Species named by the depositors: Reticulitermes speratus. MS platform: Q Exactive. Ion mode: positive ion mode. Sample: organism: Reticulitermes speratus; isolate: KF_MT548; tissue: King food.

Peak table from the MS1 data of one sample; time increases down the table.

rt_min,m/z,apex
51.95,304.1954,7.8e4
51.95,452.3220,3.0e4
51.97,281.0998,2.7e4
52.03,304.3069,7.6e4
52.03,550.8754,2.5e4
52.03,451.8144,2.1e4
52.05,287.1860,3.5e4
52.05,304.1846,3.4e4
52.08,268.1903,2.1e4
52.08,285.2209,2.1e4
52.10,259.2051,2.2e4
52.13,633.9579,5.1e4
52.13,530.9031,4.2e4
52.13,537.7468,3.6e4
52.13,530.8699,3.2e4
52.13,377.8459,2.6e4
52.13,577.8359,2.6e4
52.15,244.1544,3.3e4
52.21,287.2083,3.7e4
52.23,597.8043,6.8e4
52.23,422.1030,2.5e4
52.23,257.1901,2.1e4
52.25,304.2970,4.8e4
52.25,527.8589,4.0e4
52.25,553.8589,2.9e4
52.25,494.7494,2.5e4
52.25,287.1707,2.1e4
52.28,615.9119,3.0e4
52.30,593.8103,3.7e4
52.30,342.2637,2.5e4
52.30,746.5625,2.2e4
52.30,258.2425,2.2e4
52.30,403.0748,2.1e4
52.34,281.1419,2.7e4
52.34,232.1906,2.6e4
52.34,252.9974,2.2e4
52.36,304.2868,3.4e4
52.36,243.1591,3.0e4
52.39,302.2336,3.2e4
52.39,446.0069,2.5e4
